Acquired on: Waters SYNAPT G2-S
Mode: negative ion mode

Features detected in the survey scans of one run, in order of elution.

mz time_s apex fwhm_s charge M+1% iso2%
381.004 449 2.2e2 10 - - -
1037.534 450 2.4e3 5 1 57 -
1083.541 450 1.4e3 5 - - -
284.032 450 1.1e3 10 - - -
290.143 450 1.0e3 9 1 18 -
207.069 450 1.0e3 12 - - -
277.143 450 7.4e2 5 - - -
233.118 450 3.9e2 9 - - -
471.089 450 3.3e2 7 1 40 -
262.013 450 2.6e2 16 - - -
974.194 450 2.4e2 22 - - -
333.205 450 2.2e2 9 - - -
361.164 452 6.6e2 12 1 36 -
349.039 452 5.4e2 8 - - -
400.997 452 4.1e2 12 - - -
588.213 452 3.6e2 12 - - -
353.109 452 2.3e2 8 - - -
183.102 453 2.0e3 8 1 11 -
526.038 453 1.3e3 41 - - -
403.177 453 6.0e2 7 - - -
486.090 453 5.9e2 13 - - -
391.188 453 5.2e2 11 - - -
313.237 453 3.8e2 7 - - -
431.169 453 3.3e2 8 - - -
277.108 453 3.0e2 5 - - -
349.165 454 2.5e3 15 1 23 -
329.106 454 7.9e2 8 1 20 -
352.184 454 4.9e2 23 - - -
251.090 454 3.3e2 7 - - -
365.034 455 2.4e3 8 1 13 -
285.076 455 1.1e3 8 1 24 -
400.086 455 3.9e2 9 - - -
624.324 455 3.9e2 5 - - -
921.484 456 7.4e2 4 1 55 -
359.063 456 7.4e2 7 - - -
358.133 456 6.9e2 7 - - -
193.090 456 5.5e2 10 - - -
293.181 456 2.6e2 7 - - -
547.016 457 6.7e2 47 - - -
313.111 457 5.8e2 8 - - -
335.188 457 4.6e2 15 - - -
309.101 458 9.0e2 13 - - -
315.253 458 4.6e2 11 - - -
373.166 458 3.7e2 6 - - -
291.195 458 2.6e2 6 - - -
309.207 459 1.5e3 6 - - -
365.199 459 8.0e2 12 1 24 -
377.196 459 6.5e2 8 - - -
953.445 459 3.4e2 29 1 65 -
243.196 459 3.3e2 7 - - -
615.354 460 1.8e3 5 - - -
365.196 460 1.1e3 5 1 17 -
309.171 460 5.9e2 11 - - -
188.985 461 2.4e2 19 - - -
535.254 463 2.0e3 5 - - -
223.171 464 7.2e2 5 - - -
379.211 464 2.5e2 5 - - -
263.165 465 2.1e3 3 - - -
275.095 465 6.8e2 14 - - -
351.181 466 2.2e3 11 1 28 -
301.157 466 1.2e3 9 1 30 -
794.404 466 6.7e2 5 1 24 -
376.997 466 3.0e2 8 - - -
527.027 466 2.5e2 8 - - -
953.437 467 4.0e2 40 - - -
417.194 467 3.4e2 6 - - -
293.139 468 2.9e3 9 1 19 -
347.171 468 1.0e3 9 - - -
791.386 468 6.1e2 11 1 57 -
527.045 468 3.4e2 16 - - -
469.191 468 3.2e2 5 - - -
273.029 468 3.0e2 8 - - -
499.174 468 2.7e2 22 - - -
346.169 469 4.5e3 10 1 20 9
974.196 469 2.8e2 5 - - -
581.250 470 2.9e2 15 - - -
401.162 471 1.0e3 3 - - -
268.037 471 1.0e3 7 - - -
365.195 471 6.4e2 9 - - -
323.022 471 2.4e2 7 - - -
313.238 472 4.2e3 4 - - -
283.061 472 3.6e3 8 1 17 -
379.010 472 4.9e2 9 1 29 -
342.139 472 3.4e2 15 - - -
335.059 474 1.2e3 8 1 20 -
379.176 474 5.3e2 7 - - -
385.077 474 4.5e2 5 - - -
333.133 474 3.6e2 8 - - -
398.126 474 3.3e2 7 - - -
296.094 474 3.2e2 6 - - -
311.222 475 2.9e3 5 1 12 -
547.017 475 4.7e2 29 - - -
379.209 475 4.7e2 14 - - -
486.093 475 3.9e2 19 - - -
279.197 475 2.3e2 5 - - -
236.098 475 2.2e2 7 - - -
351.181 476 1.9e3 5 - - -
445.223 476 8.7e2 8 - - -
303.126 476 6.5e2 9 - - -
355.122 476 4.0e2 7 - - -
279.124 476 3.0e2 13 - - -
371.161 476 2.7e2 9 - - -
218.996 477 3.3e2 4 - - -
153.019 477 2.8e2 34 - - -
335.186 478 1.9e3 5 1 35 -
361.078 478 1.2e3 8 1 25 -
377.197 478 1.0e3 11 1 19 -
447.237 478 3.0e2 7 - - -
361.166 478 2.3e2 22 - - -
305.141 479 6.8e2 13 - - -
800.384 480 4.7e3 6 - - -
351.019 480 2.6e2 14 - - -
896.399 480 2.4e2 12 - - -
631.386 481 2.5e3 6 1 33 -
333.007 481 7.8e2 14 - - -
313.238 481 6.7e2 4 - - -
259.064 481 3.8e2 10 - - -
702.285 482 3.7e2 10 - - -
327.218 482 2.2e2 13 - - -
445.223 483 2.3e3 6 - - -
315.254 483 1.4e3 6 - - -
526.041 483 6.1e2 7 - - -
895.400 483 3.9e2 19 - - -
547.011 483 3.7e2 7 - - -
342.137 483 2.6e2 11 - - -
541.030 485 9.9e2 17 - - -
379.214 485 3.7e2 8 - - -
185.117 485 3.5e2 13 - - -
954.445 485 2.3e2 12 - - -
293.212 486 4.7e3 6 1 22 -
275.201 486 1.8e3 6 - - -
237.113 486 1.5e3 13 1 14 -
361.199 486 6.3e2 5 - - -
386.164 486 2.4e2 5 - - -
309.207 487 5.4e2 8 - - -
275.060 487 3.7e2 8 - - -
595.287 487 3.2e2 8 - - -
310.209 487 3.0e2 7 - - -
192.980 487 2.4e2 8 - - -
343.128 487 2.3e2 5 - - -
845.323 488 3.8e2 4 - - -
315.253 489 3.6e3 3 1 25 -
478.292 489 1.6e3 4 - - -
209.084 489 1.3e3 9 - - -
371.243 489 1.0e3 4 - - -
377.159 489 7.9e2 6 1 30 -
367.213 489 4.5e2 10 - - -
638.331 490 3.8e3 5 1 25 -
355.248 490 3.4e3 4 - - -
295.227 490 1.9e3 3 1 18 -
702.280 490 1.1e3 17 1 43 -
443.207 490 4.8e2 9 - - -
313.238 490 4.0e2 3 - - -
265.108 491 2.6e2 4 - - -
387.095 492 6.3e2 11 1 42 -
393.192 492 5.1e2 10 - - -
351.181 493 1.6e3 8 1 24 -
279.233 493 1.1e3 4 - - -
291.197 493 7.8e2 5 - - -
271.227 493 6.2e2 5 - - -
347.186 493 3.7e2 22 - - -
345.133 493 2.3e2 10 - - -
366.201 494 2.8e2 12 - - -
612.331 496 3.2e3 5 1 17 -
791.372 496 7.5e2 5 - - -
524.336 497 1.2e3 3 - - -
953.443 497 4.3e2 9 - - -
445.083 497 2.7e2 8 - - -
500.280 498 1.9e3 7 1 11 -
459.239 498 1.2e3 5 - - -
703.288 498 2.5e2 15 - - -
379.213 498 2.2e2 6 - - -
279.233 499 4.4e3 4 - - -
544.266 499 3.1e3 3 - - -
307.155 499 2.2e3 7 1 16 -
588.334 499 2.2e3 7 - - -
333.170 499 1.4e3 16 - - -
391.177 499 5.7e2 11 - - -
528.311 499 3.0e2 7 - - -
636.261 500 3.9e3 4 - - -
363.181 500 2.0e3 18 - - -
554.301 500 9.2e2 3 - - -
112.985 500 8.6e2 4 - - -
465.251 500 6.8e2 3 - - -
249.111 500 5.4e2 7 - - -
433.235 500 3.5e2 15 - - -
939.425 501 2.5e2 9 1 78 -
498.290 502 2.8e3 16 1 26 7
802.399 502 5.6e2 3 - - -
444.078 502 3.7e2 7 - - -
249.114 502 3.5e2 7 - - -
485.223 502 3.5e2 19 - - -
278.917 502 2.2e2 12 - - -
412.140 503 6.1e2 10 1 19 -
338.242 503 2.7e2 3 - - -
499.215 504 2.5e2 7 - - -
614.332 505 9.8e2 4 - - -
649.345 505 6.1e2 4 - - -
791.388 505 4.1e2 12 - - -
445.077 505 2.9e2 5 - - -
